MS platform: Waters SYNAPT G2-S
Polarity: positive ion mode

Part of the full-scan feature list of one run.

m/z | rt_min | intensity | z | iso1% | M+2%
447.275 | 16.78 | 3.0e2 | - | - | -
285.339 | 16.79 | 4.9e2 | - | - | -
230.250 | 16.79 | 4.6e2 | - | - | -
158.014 | 16.80 | 3.9e2 | - | - | -
331.216 | 16.80 | 3.1e2 | - | - | -
59.061 | 16.80 | 3.2e2 | - | - | -
125.109 | 16.80 | 2.8e2 | - | - | -
167.156 | 16.81 | 3.0e2 | - | - | -
142.036 | 16.82 | 3.4e2 | - | - | -
386.748 | 16.83 | 3.5e2 | - | - | -
279.097 | 16.84 | 3.9e2 | - | - | -
158.014 | 16.84 | 5.0e2 | - | - | -
139.125 | 16.84 | 2.6e2 | - | - | -
171.115 | 16.84 | 2.6e2 | - | - | -
386.752 | 16.84 | 2.8e2 | - | - | -
448.256 | 16.88 | 2.9e2 | - | - | -
446.275 | 16.88 | 3.2e2 | - | - | -
158.015 | 16.89 | 4.5e2 | - | - | -
343.231 | 16.90 | 3.3e2 | - | - | -
285.339 | 16.91 | 4.2e2 | - | - | -
448.261 | 16.91 | 3.6e2 | - | - | -
124.027 | 16.91 | 4.5e2 | - | - | -
199.182 | 16.92 | 3.8e2 | - | - | -
331.222 | 16.92 | 2.7e2 | - | - | -
139.126 | 16.92 | 2.5e2 | - | - | -
386.749 | 16.94 | 2.5e2 | - | - | -
331.217 | 16.95 | 4.4e2 | - | - | -
387.252 | 16.95 | 2.8e2 | - | - | -
125.109 | 16.96 | 2.6e2 | - | - | -
285.338 | 16.99 | 3.7e2 | - | - | -
157.978 | 16.99 | 2.7e2 | - | - | -
331.214 | 17.00 | 2.9e2 | - | - | -
343.230 | 17.01 | 4.4e2 | - | - | -
448.258 | 17.02 | 3.0e2 | - | - | -
124.027 | 17.02 | 2.9e2 | - | - | -
192.162 | 17.03 | 2.7e2 | - | - | -
492.285 | 17.04 | 3.4e2 | - | - | -
386.750 | 17.05 | 3.9e2 | - | - | -
503.288 | 17.05 | 2.7e2 | - | - | -
590.429 | 17.05 | 2.6e2 | - | - | -
217.109 | 17.05 | 2.6e2 | - | - | -
143.021 | 17.05 | 3.7e2 | - | - | -
332.333 | 17.07 | 2.7e2 | - | - | -
448.259 | 17.07 | 2.7e2 | - | - | -
295.228 | 17.10 | 3.6e2 | - | - | -
386.753 | 17.16 | 4.6e2 | - | - | -
329.253 | 17.16 | 2.9e2 | - | - | -
285.338 | 17.17 | 3.8e2 | - | - | -
447.250 | 17.17 | 2.6e2 | - | - | -
291.143 | 17.17 | 3.9e2 | - | - | -
331.216 | 17.17 | 3.2e2 | - | - | -
230.252 | 17.18 | 4.0e2 | - | - | -
446.272 | 17.19 | 3.8e2 | - | - | -
140.004 | 17.19 | 3.7e2 | - | - | -
279.097 | 17.19 | 3.6e2 | - | - | -
343.296 | 17.19 | 3.5e2 | - | - | -
343.300 | 17.20 | 3.4e2 | - | - | -
230.250 | 17.20 | 3.1e2 | - | - | -
295.229 | 17.22 | 2.8e2 | - | - | -
447.256 | 17.22 | 4.4e2 | - | - | -
140.006 | 17.25 | 2.9e2 | - | - | -
386.749 | 17.26 | 4.0e2 | 2 | 59 | -
230.251 | 17.26 | 3.2e2 | - | - | -
386.755 | 17.27 | 2.7e2 | - | - | -
446.271 | 17.28 | 4.0e2 | - | - | -
129.104 | 17.28 | 3.3e2 | - | - | -
325.219 | 17.28 | 2.5e2 | - | - | -
158.014 | 17.29 | 2.7e2 | - | - | -
291.143 | 17.33 | 3.3e2 | - | - | -
171.151 | 17.33 | 2.8e2 | - | - | -
514.300 | 17.35 | 3.1e2 | - | - | -
343.297 | 17.35 | 2.9e2 | - | - | -
171.153 | 17.35 | 3.5e2 | - | - | -
331.217 | 17.35 | 3.2e2 | - | - | -
448.261 | 17.36 | 2.7e2 | - | - | -
331.215 | 17.38 | 3.9e2 | - | - | -
332.334 | 17.39 | 3.2e2 | - | - | -
158.014 | 17.39 | 3.7e2 | - | - | -
125.109 | 17.39 | 2.8e2 | - | - | -
279.097 | 17.39 | 3.4e2 | - | - | -
142.036 | 17.40 | 3.5e2 | - | - | -
143.020 | 17.40 | 3.7e2 | - | - | -
343.232 | 17.40 | 3.7e2 | - | - | -
325.214 | 17.40 | 3.2e2 | - | - | -
129.104 | 17.41 | 3.0e2 | - | - | -
124.026 | 17.41 | 3.4e2 | - | - | -
570.935 | 17.41 | 3.2e2 | - | - | -
198.161 | 17.41 | 2.8e2 | - | - | -
448.258 | 17.41 | 3.1e2 | - | - | -
343.300 | 17.42 | 3.0e2 | - | - | -
330.257 | 17.42 | 2.6e2 | - | - | -
331.215 | 17.42 | 4.8e2 | - | - | -
295.227 | 17.43 | 3.1e2 | - | - | -
308.710 | 17.43 | 2.6e2 | - | - | -
124.027 | 17.44 | 2.6e2 | - | - | -
171.151 | 17.44 | 3.6e2 | - | - | -
386.752 | 17.45 | 3.3e2 | - | - | -
230.250 | 17.45 | 4.6e2 | - | - | -
279.097 | 17.46 | 3.0e2 | - | - | -
157.977 | 17.46 | 2.8e2 | - | - | -
503.325 | 17.47 | 2.9e2 | - | - | -
449.267 | 17.48 | 2.8e2 | - | - | -
59.062 | 17.49 | 2.9e2 | - | - | -
124.026 | 17.49 | 3.0e2 | - | - | -
492.285 | 17.50 | 3.6e2 | - | - | -
448.259 | 17.51 | 4.1e2 | - | - | -
279.094 | 17.51 | 3.0e2 | - | - | -
167.157 | 17.52 | 2.5e2 | - | - | -
386.748 | 17.53 | 2.8e2 | - | - | -
387.253 | 17.53 | 2.6e2 | - | - | -
331.216 | 17.53 | 4.3e2 | - | - | -
325.215 | 17.57 | 2.9e2 | - | - | -
607.309 | 17.57 | 2.7e2 | - | - | -
386.752 | 17.57 | 4.3e2 | - | - | -
388.182 | 17.57 | 2.6e2 | - | - | -
331.217 | 17.58 | 3.5e2 | - | - | -
329.319 | 17.58 | 2.6e2 | - | - | -
279.096 | 17.59 | 3.1e2 | - | - | -
549.254 | 17.60 | 2.5e2 | - | - | -
171.151 | 17.60 | 2.7e2 | - | - | -
566.286 | 17.60 | 3.4e2 | - | - | -
401.241 | 17.61 | 2.9e2 | - | - | -
567.287 | 17.61 | 2.8e2 | - | - | -
607.313 | 17.62 | 4.8e2 | - | - | -
566.280 | 17.62 | 3.4e2 | - | - | -
360.366 | 17.62 | 2.7e2 | - | - | -
387.252 | 17.62 | 2.5e2 | - | - | -
342.725 | 17.62 | 3.1e2 | - | - | -
143.021 | 17.62 | 2.7e2 | - | - | -
369.247 | 17.62 | 2.6e2 | - | - | -
230.250 | 17.63 | 4.1e2 | - | - | -
448.261 | 17.65 | 5.1e2 | - | - | -
332.334 | 17.65 | 4.2e2 | - | - | -
171.152 | 17.65 | 3.3e2 | - | - | -
331.219 | 17.66 | 3.8e2 | - | - | -
325.219 | 17.67 | 3.3e2 | - | - | -
503.331 | 17.68 | 2.5e2 | - | - | -
59.062 | 17.68 | 3.3e2 | - | - | -
503.430 | 17.68 | 2.7e2 | - | - | -
171.116 | 17.69 | 2.6e2 | - | - | -
491.288 | 17.69 | 4.3e2 | - | - | -
387.249 | 17.69 | 2.7e2 | - | - | -
330.258 | 17.69 | 2.7e2 | - | - | -
360.369 | 17.70 | 2.6e2 | - | - | -
285.333 | 17.70 | 3.1e2 | - | - | -
448.257 | 17.70 | 3.4e2 | - | - | -
343.232 | 17.71 | 3.7e2 | - | - | -
386.750 | 17.71 | 3.7e2 | 1 | 39 | -
342.727 | 17.71 | 3.6e2 | - | - | -
603.324 | 17.73 | 3.1e2 | - | - | -
360.365 | 17.73 | 2.8e2 | - | - | -
325.215 | 17.75 | 3.4e2 | - | - | -
492.283 | 17.75 | 4.0e2 | - | - | -
327.235 | 17.75 | 3.2e2 | - | - | -
279.096 | 17.75 | 2.7e2 | - | - | -
503.430 | 17.76 | 2.6e2 | - | - | -
448.264 | 17.76 | 2.7e2 | - | - | -
129.104 | 17.80 | 3.6e2 | - | - | -
448.259 | 17.81 | 5.1e2 | - | - | -
158.015 | 17.81 | 4.6e2 | - | - | -
866.206 | 17.81 | 2.5e2 | - | - | -
343.235 | 17.82 | 3.9e2 | - | - | -
142.037 | 17.82 | 2.9e2 | - | - | -
331.216 | 17.83 | 4.2e2 | - | - | -
171.151 | 17.83 | 3.4e2 | - | - | -
477.263 | 17.83 | 2.5e2 | - | - | -
514.299 | 17.83 | 2.7e2 | - | - | -
256.967 | 17.83 | 2.6e2 | - | - | -
240.238 | 17.85 | 2.8e2 | - | - | -
343.229 | 17.86 | 2.6e2 | - | - | -
513.317 | 17.86 | 2.8e2 | - | - | -
421.241 | 17.86 | 2.7e2 | - | - | -
198.162 | 17.86 | 2.7e2 | - | - | -
446.269 | 17.87 | 4.3e2 | - | - | -
342.725 | 17.88 | 4.4e2 | - | - | -
129.104 | 17.89 | 4.0e2 | - | - | -
139.124 | 17.89 | 4.2e2 | - | - | -
171.115 | 17.90 | 2.7e2 | - | - | -
308.713 | 17.90 | 2.5e2 | - | - | -
513.312 | 17.90 | 2.6e2 | - | - | -
171.151 | 17.91 | 3.5e2 | - | - | -
325.220 | 17.92 | 3.6e2 | - | - | -
143.021 | 17.92 | 2.6e2 | - | - | -
332.334 | 17.93 | 4.1e2 | - | - | -
343.235 | 17.93 | 3.5e2 | - | - | -
279.095 | 17.94 | 4.0e2 | - | - | -
301.290 | 17.94 | 3.0e2 | - | - | -
157.977 | 17.95 | 2.6e2 | - | - | -
503.331 | 17.96 | 2.6e2 | - | - | -
343.227 | 17.96 | 2.7e2 | - | - | -
240.234 | 17.96 | 4.2e2 | - | - | -
950.304 | 17.97 | 2.6e2 | - | - | -
343.233 | 17.98 | 2.7e2 | - | - | -
950.292 | 17.98 | 2.6e2 | - | - | -
142.036 | 17.99 | 2.8e2 | - | - | -
492.282 | 17.99 | 2.6e2 | - | - | -
387.251 | 18.02 | 2.6e2 | - | - | -
558.322 | 18.02 | 2.5e2 | - | - | -
171.114 | 18.03 | 2.6e2 | - | - | -
343.232 | 18.04 | 4.6e2 | - | - | -
448.263 | 18.04 | 4.5e2 | - | - | -
493.282 | 18.04 | 2.6e2 | - | - | -
332.332 | 18.04 | 3.9e2 | - | - | -
59.061 | 18.05 | 2.8e2 | - | - | -
449.261 | 18.05 | 3.0e2 | - | - | -
448.255 | 18.06 | 3.2e2 | - | - | -
305.045 | 18.06 | 2.9e2 | - | - | -
503.432 | 18.06 | 2.7e2 | - | - | -
129.104 | 18.07 | 3.7e2 | - | - | -
503.324 | 18.08 | 3.4e2 | - | - | -
325.215 | 18.08 | 3.4e2 | - | - | -
492.281 | 18.09 | 3.1e2 | - | - | -
139.125 | 18.11 | 3.4e2 | - | - | -
420.974 | 18.11 | 4.5e2 | - | - | -
446.278 | 18.13 | 4.6e2 | - | - | -
99.980 | 18.13 | 4.3e2 | - | - | -
330.258 | 18.13 | 2.9e2 | - | - | -
104.994 | 18.13 | 3.2e2 | - | - | -
217.107 | 18.13 | 2.6e2 | - | - | -
496.962 | 18.14 | 4.3e2 | - | - | -
59.061 | 18.16 | 3.2e2 | - | - | -
325.219 | 18.16 | 2.9e2 | - | - | -
344.987 | 18.16 | 2.8e2 | - | - | -
420.973 | 18.17 | 4.2e2 | - | - | -
316.003 | 18.17 | 3.9e2 | - | - | -
572.945 | 18.17 | 3.3e2 | - | - | -
503.327 | 18.17 | 3.6e2 | - | - | -
159.011 | 18.18 | 3.2e2 | - | - | -
559.333 | 18.18 | 2.9e2 | - | - | -
343.233 | 18.18 | 3.1e2 | - | - | -
274.979 | 18.19 | 3.9e2 | - | - | -
322.194 | 18.19 | 3.2e2 | - | - | -
100.981 | 18.21 | 2.7e2 | - | - | -
492.283 | 18.22 | 5.1e2 | - | - | -
342.725 | 18.22 | 3.7e2 | - | - | -
448.264 | 18.22 | 3.6e2 | - | - | -
104.994 | 18.22 | 3.5e2 | - | - | -
342.964 | 18.22 | 2.9e2 | - | - | -
513.314 | 18.22 | 3.4e2 | - | - | -
314.884 | 18.22 | 3.1e2 | - | - | -
398.259 | 18.25 | 3.1e2 | 2 | 44 | -
614.487 | 18.25 | 2.6e2 | - | - | -
240.988 | 18.26 | 3.8e2 | - | - | -
473.995 | 18.28 | 3.7e2 | - | - | -
308.710 | 18.28 | 3.2e2 | - | - | -
162.007 | 18.28 | 3.0e2 | - | - | -
372.946 | 18.29 | 4.3e2 | - | - | -
514.295 | 18.29 | 3.0e2 | - | - | -
116.987 | 18.29 | 3.2e2 | - | - | -
124.027 | 18.29 | 2.7e2 | - | - | -
161.003 | 18.29 | 2.6e2 | - | - | -
503.428 | 18.29 | 4.7e2 | - | - | -
477.273 | 18.29 | 2.9e2 | - | - | -
514.909 | 18.30 | 3.3e2 | - | - | -
474.978 | 18.30 | 3.2e2 | - | - | -
240.233 | 18.30 | 2.6e2 | - | - | -
331.717 | 18.30 | 3.8e2 | - | - | -
418.949 | 18.30 | 5.0e2 | - | - | -
416.956 | 18.30 | 2.6e2 | - | - | -
305.039 | 18.31 | 3.6e2 | - | - | -
258.970 | 18.31 | 5.0e2 | - | - | -
162.991 | 18.31 | 4.1e2 | - | - | -
574.928 | 18.31 | 4.0e2 | - | - | -
448.258 | 18.31 | 4.9e2 | - | - | -
492.290 | 18.31 | 2.9e2 | - | - | -
295.230 | 18.31 | 2.6e2 | - | - | -
690.922 | 18.32 | 3.0e2 | - | - | -
416.962 | 18.32 | 2.6e2 | - | - | -
200.025 | 18.33 | 4.3e2 | - | - | -
386.751 | 18.33 | 4.9e2 | 2 | 26 | -
477.266 | 18.33 | 2.8e2 | - | - | -
761.524 | 18.33 | 2.6e2 | - | - | -
339.975 | 18.33 | 4.1e2 | - | - | -
416.952 | 18.33 | 2.5e2 | - | - | -
240.990 | 18.34 | 4.7e2 | - | - | -
514.903 | 18.34 | 3.2e2 | - | - | -
448.264 | 18.34 | 4.8e2 | - | - | -
503.433 | 18.34 | 2.8e2 | - | - | -
504.431 | 18.34 | 2.8e2 | - | - | -
492.294 | 18.35 | 2.6e2 | - | - | -
463.248 | 18.35 | 2.5e2 | - | - | -
343.235 | 18.36 | 3.1e2 | - | - | -
244.646 | 18.38 | 3.2e2 | - | - | -
219.019 | 18.38 | 2.8e2 | - | - | -
100.973 | 18.38 | 3.6e2 | - | - | -
308.710 | 18.39 | 3.3e2 | - | - | -
171.149 | 18.39 | 2.9e2 | - | - | -
492.284 | 18.40 | 4.5e2 | - | - | -
805.549 | 18.40 | 3.6e2 | - | - | -
418.953 | 18.40 | 3.4e2 | - | - | -
214.957 | 18.40 | 4.5e2 | - | - | -
360.368 | 18.40 | 3.3e2 | - | - | -
463.253 | 18.41 | 2.6e2 | - | - | -
342.726 | 18.41 | 3.4e2 | - | - | -
331.719 | 18.41 | 3.3e2 | - | - | -
558.327 | 18.41 | 2.9e2 | - | - | -
325.217 | 18.45 | 4.0e2 | - | - | -
143.997 | 18.45 | 2.9e2 | - | - | -
329.251 | 18.47 | 3.8e2 | - | - | -
372.946 | 18.48 | 4.2e2 | - | - | -
162.992 | 18.48 | 3.5e2 | - | - | -
456.952 | 18.48 | 2.8e2 | - | - | -
346.312 | 18.48 | 2.8e2 | - | - | -
258.963 | 18.48 | 4.4e2 | - | - | -
116.988 | 18.48 | 3.4e2 | - | - | -
343.232 | 18.48 | 3.0e2 | - | - | -
403.010 | 18.49 | 3.0e2 | - | - | -
171.151 | 18.49 | 3.4e2 | - | - | -
432.202 | 18.50 | 2.5e2 | - | - | -
146.919 | 18.51 | 3.8e2 | - | - | -
339.973 | 18.51 | 3.0e2 | - | - | -
360.366 | 18.51 | 2.7e2 | - | - | -
474.983 | 18.51 | 2.6e2 | - | - | -
343.226 | 18.51 | 3.5e2 | - | - | -
474.974 | 18.51 | 3.1e2 | - | - | -
732.552 | 18.51 | 2.8e2 | - | - | -
477.265 | 18.51 | 3.0e2 | - | - | -
526.434 | 18.51 | 2.6e2 | - | - | -
453.175 | 18.52 | 4.5e2 | - | - | -
492.288 | 18.52 | 2.7e2 | - | - | -
514.296 | 18.52 | 3.4e2 | - | - | -
332.330 | 18.52 | 3.8e2 | - | - | -
258.968 | 18.53 | 3.7e2 | - | - | -
503.427 | 18.53 | 3.6e2 | - | - | -
125.109 | 18.53 | 2.7e2 | - | - | -
230.251 | 18.53 | 2.7e2 | - | - | -
325.214 | 18.53 | 2.6e2 | - | - | -
159.011 | 18.54 | 3.8e2 | - | - | -
177.009 | 18.54 | 3.2e2 | - | - | -
192.161 | 18.54 | 2.8e2 | - | - | -
331.717 | 18.54 | 3.3e2 | - | - | -
141.006 | 18.55 | 4.3e2 | - | - | -
162.007 | 18.55 | 2.6e2 | - | - | -
316.007 | 18.56 | 4.8e2 | - | - | -
453.178 | 18.56 | 3.5e2 | - | - | -
505.272 | 18.56 | 3.8e2 | - | - | -
279.098 | 18.56 | 2.6e2 | - | - | -
325.219 | 18.56 | 3.5e2 | - | - | -
477.267 | 18.56 | 3.4e2 | - | - | -
343.231 | 18.56 | 3.0e2 | - | - | -
342.724 | 18.57 | 2.9e2 | - | - | -
199.182 | 18.57 | 2.6e2 | - | - | -
171.152 | 18.58 | 4.6e2 | - | - | -
258.970 | 18.58 | 3.2e2 | - | - | -
387.252 | 18.58 | 3.0e2 | - | - | -
129.104 | 18.58 | 3.9e2 | - | - | -
305.036 | 18.58 | 3.1e2 | - | - | -
532.926 | 18.59 | 3.4e2 | - | - | -
448.264 | 18.61 | 2.8e2 | - | - | -
99.981 | 18.62 | 4.5e2 | - | - | -
258.965 | 18.64 | 3.5e2 | - | - | -
160.004 | 18.65 | 4.1e2 | - | - | -
230.252 | 18.65 | 3.6e2 | - | - | -
331.719 | 18.65 | 2.9e2 | - | - | -
492.280 | 18.65 | 2.6e2 | - | - | -
388.182 | 18.65 | 2.8e2 | - | - | -
159.018 | 18.66 | 3.3e2 | - | - | -
489.251 | 18.66 | 5.0e2 | - | - | -
200.024 | 18.66 | 3.5e2 | - | - | -
331.216 | 18.67 | 5.1e2 | - | - | -
343.228 | 18.67 | 3.1e2 | - | - | -
159.010 | 18.67 | 2.6e2 | - | - | -
274.180 | 18.67 | 2.5e2 | - | - | -
496.956 | 18.68 | 3.3e2 | - | - | -
159.015 | 18.68 | 3.2e2 | - | - | -
230.249 | 18.68 | 2.7e2 | - | - | -
360.362 | 18.68 | 2.9e2 | - | - | -
600.469 | 18.68 | 2.7e2 | - | - | -
331.220 | 18.73 | 4.6e2 | - | - | -
240.986 | 18.73 | 2.8e2 | - | - | -
102.970 | 18.73 | 4.6e2 | - | - | -
343.232 | 18.73 | 4.7e2 | - | - | -
503.325 | 18.73 | 4.0e2 | - | - | -
240.235 | 18.74 | 3.0e2 | - | - | -
503.427 | 18.74 | 2.8e2 | - | - | -
143.997 | 18.74 | 2.6e2 | - | - | -
418.953 | 18.75 | 2.6e2 | - | - | -
325.216 | 18.75 | 4.4e2 | - | - | -
688.523 | 18.75 | 3.0e2 | - | - | -
139.125 | 18.76 | 3.5e2 | - | - | -
503.430 | 18.76 | 3.5e2 | - | - | -
325.212 | 18.77 | 2.8e2 | - | - | -
482.408 | 18.79 | 3.2e2 | - | - | -
448.257 | 18.80 | 4.6e2 | - | - | -
489.254 | 18.80 | 3.0e2 | - | - | -
447.275 | 18.80 | 2.8e2 | - | - | -
295.229 | 18.80 | 2.8e2 | - | - | -
388.184 | 18.80 | 3.2e2 | - | - | -
116.987 | 18.80 | 2.8e2 | - | - | -
337.287 | 18.80 | 3.6e2 | - | - | -
330.257 | 18.80 | 3.6e2 | - | - | -
159.010 | 18.80 | 2.9e2 | - | - | -
559.332 | 18.80 | 2.8e2 | - | - | -
492.289 | 18.80 | 2.6e2 | - | - | -
386.749 | 18.81 | 2.9e2 | - | - | -
230.249 | 18.81 | 2.8e2 | - | - | -
532.929 | 18.81 | 2.7e2 | - | - | -
279.096 | 18.82 | 3.6e2 | - | - | -
292.141 | 18.82 | 2.7e2 | - | - | -
139.124 | 18.82 | 2.6e2 | - | - | -
